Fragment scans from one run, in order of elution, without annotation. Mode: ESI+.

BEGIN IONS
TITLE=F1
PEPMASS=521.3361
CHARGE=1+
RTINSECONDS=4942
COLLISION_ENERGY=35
185.0803 100
503.4578 73
END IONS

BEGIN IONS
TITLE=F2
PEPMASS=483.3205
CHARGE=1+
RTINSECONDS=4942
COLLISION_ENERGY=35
185.0263 31
465.3998 100
END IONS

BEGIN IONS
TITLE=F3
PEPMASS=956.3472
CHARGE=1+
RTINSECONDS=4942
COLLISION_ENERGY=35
451.2748 32
599.6328 47
661.0637 27
679.2763 44
711.7899 26
802.4296 29
807.4193 100
808.7233 87
816.6537 49
817.3044 29
896.5124 29
912.5966 43
932.9319 47
938.0759 79
END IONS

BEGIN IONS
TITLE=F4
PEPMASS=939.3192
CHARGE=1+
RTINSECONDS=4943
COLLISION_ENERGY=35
662.1384 6
680.2059 22
681.2244 7
774.2939 12
800.2558 100
801.2241 36
818.1625 14
819.4769 4
END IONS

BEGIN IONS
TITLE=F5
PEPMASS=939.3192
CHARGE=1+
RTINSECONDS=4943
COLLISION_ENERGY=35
663.2807 10
680.0613 8
681.3567 32
783.2910 9
800.6824 37
801.3253 100
802.3624 24
818.8366 13
819.5341 7
903.2836 7
921.5062 18
END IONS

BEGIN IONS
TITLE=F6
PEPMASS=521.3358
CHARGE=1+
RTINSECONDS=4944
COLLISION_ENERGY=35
185.0118 100
503.4542 74
END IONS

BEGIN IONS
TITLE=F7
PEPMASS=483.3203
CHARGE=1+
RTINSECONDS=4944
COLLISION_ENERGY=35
185.1053 36
465.3706 100
END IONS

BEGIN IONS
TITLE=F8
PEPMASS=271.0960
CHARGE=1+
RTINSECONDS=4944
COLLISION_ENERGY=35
203.0177 100
END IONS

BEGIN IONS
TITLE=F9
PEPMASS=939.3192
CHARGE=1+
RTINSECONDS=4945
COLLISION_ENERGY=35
680.1669 30
681.3450 5
774.5098 8
800.2824 100
801.2645 34
818.2772 12
819.4916 5
END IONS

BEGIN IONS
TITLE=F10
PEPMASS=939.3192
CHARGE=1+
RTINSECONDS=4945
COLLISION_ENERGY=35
561.1697 6
663.0059 9
680.5425 10
681.3229 19
682.2869 5
775.3843 15
797.0672 8
800.6194 38
801.3754 100
802.2411 25
819.3371 30
820.2522 10
845.5559 6
921.6288 10
END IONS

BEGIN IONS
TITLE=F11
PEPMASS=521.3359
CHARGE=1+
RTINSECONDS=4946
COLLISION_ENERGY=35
185.0667 100
503.4861 71
END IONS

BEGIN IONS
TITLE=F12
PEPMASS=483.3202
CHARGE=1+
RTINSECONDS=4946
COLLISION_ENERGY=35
185.1077 35
465.3999 100
END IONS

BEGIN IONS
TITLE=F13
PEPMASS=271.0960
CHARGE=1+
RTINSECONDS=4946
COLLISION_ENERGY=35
203.0504 100
END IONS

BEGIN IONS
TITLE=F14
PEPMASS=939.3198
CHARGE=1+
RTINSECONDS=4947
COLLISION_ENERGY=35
634.3404 5
680.2380 23
681.1888 5
774.4647 9
800.2674 100
801.3255 34
818.0899 15
819.2835 6
END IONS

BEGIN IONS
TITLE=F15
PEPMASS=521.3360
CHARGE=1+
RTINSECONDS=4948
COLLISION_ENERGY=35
185.1067 100
503.3929 78
END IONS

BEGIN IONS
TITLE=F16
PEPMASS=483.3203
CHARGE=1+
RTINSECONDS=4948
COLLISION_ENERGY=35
185.0717 33
465.3682 100
END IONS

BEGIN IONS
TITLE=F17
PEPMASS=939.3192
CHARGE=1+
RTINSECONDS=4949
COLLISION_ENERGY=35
634.4614 5
662.2097 6
680.2588 35
681.2845 4
698.3175 5
772.3970 4
774.3946 13
800.2515 100
801.2834 29
818.1602 11
819.1531 6
END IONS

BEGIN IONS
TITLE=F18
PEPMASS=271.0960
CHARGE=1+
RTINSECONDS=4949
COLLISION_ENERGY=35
203.0172 100
END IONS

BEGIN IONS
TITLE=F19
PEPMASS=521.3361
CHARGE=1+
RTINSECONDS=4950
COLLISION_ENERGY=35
185.0296 100
503.4411 77
END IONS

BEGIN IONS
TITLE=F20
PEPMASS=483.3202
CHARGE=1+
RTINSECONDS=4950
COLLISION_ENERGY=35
185.1078 33
465.3861 100
END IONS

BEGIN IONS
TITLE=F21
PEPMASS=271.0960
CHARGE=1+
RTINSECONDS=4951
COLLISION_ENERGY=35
203.0392 100
END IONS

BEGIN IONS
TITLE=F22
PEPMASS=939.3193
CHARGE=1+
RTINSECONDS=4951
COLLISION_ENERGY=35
560.4135 4
662.3065 5
680.3550 25
698.0153 5
774.5909 6
800.2427 100
801.3675 36
817.8078 7
818.4693 16
819.2534 7
920.7868 5
921.4199 6
END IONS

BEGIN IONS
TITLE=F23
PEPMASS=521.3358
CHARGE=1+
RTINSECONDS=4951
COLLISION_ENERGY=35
185.0272 100
503.4271 71
END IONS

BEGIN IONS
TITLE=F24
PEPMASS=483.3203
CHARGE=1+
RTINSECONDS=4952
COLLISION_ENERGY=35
185.0948 33
465.3792 100
END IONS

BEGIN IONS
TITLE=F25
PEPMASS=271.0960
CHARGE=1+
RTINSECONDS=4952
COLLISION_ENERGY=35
203.0356 100
END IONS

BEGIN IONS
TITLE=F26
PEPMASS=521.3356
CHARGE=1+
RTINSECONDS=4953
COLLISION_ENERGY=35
185.0097 100
503.5475 71
END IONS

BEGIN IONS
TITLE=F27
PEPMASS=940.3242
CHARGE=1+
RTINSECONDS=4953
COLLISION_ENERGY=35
651.3748 5
663.3929 5
680.3465 10
681.3426 26
774.5886 7
800.1816 5
801.3867 100
802.5018 15
819.1290 20
843.8724 7
850.8710 6
903.2537 5
921.3226 26
922.2083 6
END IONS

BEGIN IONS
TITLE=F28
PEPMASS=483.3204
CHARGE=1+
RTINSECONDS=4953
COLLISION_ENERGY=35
185.1417 32
465.3695 100
END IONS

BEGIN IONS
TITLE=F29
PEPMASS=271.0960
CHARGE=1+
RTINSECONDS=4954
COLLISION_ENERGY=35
203.0225 100
END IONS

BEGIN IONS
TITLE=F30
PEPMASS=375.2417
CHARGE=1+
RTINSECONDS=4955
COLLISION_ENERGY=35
203.0802 24
259.2366 4
283.2737 5
291.3546 9
295.2388 5
313.2831 25
315.3872 8
325.3613 28
331.3630 8
339.3641 10
343.3037 50
347.3114 5
357.2450 100
END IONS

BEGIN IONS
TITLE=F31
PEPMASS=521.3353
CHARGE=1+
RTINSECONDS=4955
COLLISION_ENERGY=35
185.0101 100
503.4412 78
END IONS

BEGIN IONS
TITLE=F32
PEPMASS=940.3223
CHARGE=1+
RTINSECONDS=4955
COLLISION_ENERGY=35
537.1615 11
637.0294 12
663.1072 10
681.2970 21
800.0374 14
801.1702 100
802.2960 24
809.6072 10
819.4166 30
820.4930 10
827.8707 14
877.7772 11
921.4564 39
922.5826 15
END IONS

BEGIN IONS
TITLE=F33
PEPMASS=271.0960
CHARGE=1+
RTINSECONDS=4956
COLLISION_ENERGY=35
203.0114 100
END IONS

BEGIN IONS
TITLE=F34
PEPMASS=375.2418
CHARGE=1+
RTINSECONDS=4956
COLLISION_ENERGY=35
203.1384 21
221.0818 4
259.1105 4
283.2975 5
291.2236 8
295.2982 5
313.2135 22
315.2799 7
325.2632 26
331.3292 6
339.3073 11
343.2569 48
357.2821 100
END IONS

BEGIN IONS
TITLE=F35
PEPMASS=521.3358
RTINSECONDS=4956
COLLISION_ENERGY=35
185.0574 100
503.4178 82
END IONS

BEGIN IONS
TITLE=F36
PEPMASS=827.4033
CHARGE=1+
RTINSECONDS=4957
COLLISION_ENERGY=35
499.4585 6
661.5590 5
679.4705 16
696.5395 5
697.5808 5
790.6074 10
791.5167 23
808.4556 30
809.5265 100
END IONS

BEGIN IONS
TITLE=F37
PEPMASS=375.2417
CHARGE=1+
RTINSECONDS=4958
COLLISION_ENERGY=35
203.0516 29
231.0814 5
283.1979 5
291.1907 7
295.2464 5
297.2593 5
313.2156 29
325.3393 25
329.3028 5
331.2279 8
339.3154 13
343.3226 54
347.3399 5
357.2469 100
END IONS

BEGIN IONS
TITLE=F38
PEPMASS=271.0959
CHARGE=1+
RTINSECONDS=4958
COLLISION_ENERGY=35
203.0207 100
END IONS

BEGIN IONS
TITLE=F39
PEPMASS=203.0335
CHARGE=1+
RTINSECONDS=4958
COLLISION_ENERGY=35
131.0021 14
147.0405 32
159.0654 19
174.9494 100
184.9432 6
END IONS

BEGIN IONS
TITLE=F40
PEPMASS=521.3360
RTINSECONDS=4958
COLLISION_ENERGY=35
184.9896 100
503.4804 76
END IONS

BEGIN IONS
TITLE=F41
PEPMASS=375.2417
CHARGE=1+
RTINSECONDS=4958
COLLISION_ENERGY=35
203.0823 29
291.2465 8
295.2571 7
313.2323 22
314.2780 7
315.2448 8
325.2941 29
326.3110 10
331.3006 9
339.2823 8
343.2909 58
344.3984 16
357.3025 100
358.2931 30
END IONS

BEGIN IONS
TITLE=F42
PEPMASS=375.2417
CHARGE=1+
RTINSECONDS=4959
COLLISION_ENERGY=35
203.0623 27
231.2329 5
283.2739 8
291.3532 7
295.3106 5
303.2835 5
313.3224 26
315.2292 7
325.3190 27
331.3952 6
339.3034 11
343.2933 56
347.3551 4
357.2940 100
END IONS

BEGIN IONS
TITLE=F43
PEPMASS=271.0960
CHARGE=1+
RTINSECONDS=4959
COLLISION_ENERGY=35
203.0309 100
END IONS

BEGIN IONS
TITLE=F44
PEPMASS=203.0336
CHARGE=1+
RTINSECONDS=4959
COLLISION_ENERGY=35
131.0055 14
146.9813 27
159.0957 19
174.9605 100
185.0750 6
END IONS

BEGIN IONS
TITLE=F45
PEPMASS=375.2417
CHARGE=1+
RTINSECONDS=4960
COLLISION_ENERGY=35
203.0331 29
291.3182 8
313.2494 25
314.2588 8
315.3053 7
325.2530 26
326.3015 9
331.3452 7
339.2663 10
343.3011 54
344.3801 17
347.3157 7
357.2978 100
358.3064 33
END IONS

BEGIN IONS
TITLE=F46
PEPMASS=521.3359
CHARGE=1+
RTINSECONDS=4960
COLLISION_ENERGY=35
185.0564 100
503.4038 78
END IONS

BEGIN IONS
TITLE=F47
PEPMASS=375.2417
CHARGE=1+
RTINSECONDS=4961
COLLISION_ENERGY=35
203.0970 23
283.1875 7
287.3105 5
291.3063 10
295.2511 6
303.3401 5
313.2933 26
315.3120 8
325.3449 29
331.2315 6
339.3283 11
343.3113 48
347.3437 6
357.3048 100
END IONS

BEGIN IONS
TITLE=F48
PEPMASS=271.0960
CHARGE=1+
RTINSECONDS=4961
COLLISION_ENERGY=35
203.0180 100
END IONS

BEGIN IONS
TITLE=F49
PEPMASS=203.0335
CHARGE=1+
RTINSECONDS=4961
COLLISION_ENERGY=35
130.9542 14
147.0796 28
159.0450 22
175.0469 100
185.0067 7
END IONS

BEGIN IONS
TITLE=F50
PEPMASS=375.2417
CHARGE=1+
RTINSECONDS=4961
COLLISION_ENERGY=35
203.0771 30
291.2836 7
313.2666 27
314.2682 7
315.3137 7
325.3180 26
326.2885 8
331.3088 6
339.3659 11
343.2757 51
344.3398 15
347.3850 6
357.3006 100
358.3175 27
END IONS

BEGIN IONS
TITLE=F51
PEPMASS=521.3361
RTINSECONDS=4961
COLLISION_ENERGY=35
185.0233 100
503.4184 89
END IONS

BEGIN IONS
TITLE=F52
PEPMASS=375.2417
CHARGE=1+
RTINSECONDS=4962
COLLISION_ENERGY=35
203.0729 26
221.0947 4
231.1322 5
283.2316 6
291.3552 9
313.2906 27
315.3315 8
325.2498 28
331.2375 7
339.2986 10
343.4106 46
357.2724 100
END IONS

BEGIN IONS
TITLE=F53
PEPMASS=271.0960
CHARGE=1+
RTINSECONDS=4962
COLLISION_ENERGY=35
203.0230 100
END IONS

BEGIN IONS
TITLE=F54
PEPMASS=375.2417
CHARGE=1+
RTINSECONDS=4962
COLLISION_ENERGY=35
203.0603 30
291.2104 8
295.2145 5
313.2491 26
314.2891 8
315.3215 7
325.2879 28
326.3179 7
339.3185 11
343.3269 53
344.4007 15
347.3553 7
357.3089 100
358.2896 27
END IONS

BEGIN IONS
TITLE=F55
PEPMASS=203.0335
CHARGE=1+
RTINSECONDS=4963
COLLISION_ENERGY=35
131.0653 11
147.0536 31
159.0560 26
174.9667 100
184.9894 7
END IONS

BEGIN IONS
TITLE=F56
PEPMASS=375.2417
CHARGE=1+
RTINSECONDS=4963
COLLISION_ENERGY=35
203.1412 27
259.3248 4
283.2692 5
291.2762 9
295.2496 5
303.3685 4
313.2927 23
315.3100 7
325.2365 27
331.3054 6
339.2820 10
343.3090 50
347.4306 6
357.2883 100
END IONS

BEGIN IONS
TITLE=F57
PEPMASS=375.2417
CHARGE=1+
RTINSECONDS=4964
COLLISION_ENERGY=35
203.1563 29
291.3169 8
295.1390 6
313.2641 22
314.2114 6
315.2765 7
325.2813 25
326.3020 6
331.3778 6
339.3051 10
343.2550 53
344.3232 14
357.2946 100
358.4002 28
END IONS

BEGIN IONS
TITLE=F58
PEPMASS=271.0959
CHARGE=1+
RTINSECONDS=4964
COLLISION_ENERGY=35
203.0115 100
END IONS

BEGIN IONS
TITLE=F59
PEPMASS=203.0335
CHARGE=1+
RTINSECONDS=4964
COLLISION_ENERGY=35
131.0423 12
147.0721 33
158.9620 21
175.0039 100
185.0110 6
END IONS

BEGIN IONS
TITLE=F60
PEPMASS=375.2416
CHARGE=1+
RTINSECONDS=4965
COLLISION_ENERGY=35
203.0705 28
283.3441 5
287.3342 5
291.3575 9
295.2283 5
303.3676 5
313.2918 30
325.2435 30
329.3984 5
331.3490 8
339.2553 12
343.2823 51
347.4133 6
357.2842 100
END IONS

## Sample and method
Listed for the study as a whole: Petroselinum crispum, blank sample
Mass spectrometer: LTQ-FT (Thermo Fisher Scientific)
Sample: cultivar: Paramount; treatment: cultivation shelf grown, 15N labeled; tissue: root; organism: Petroselinum crispum
Title: LC-MS analysis of parsley
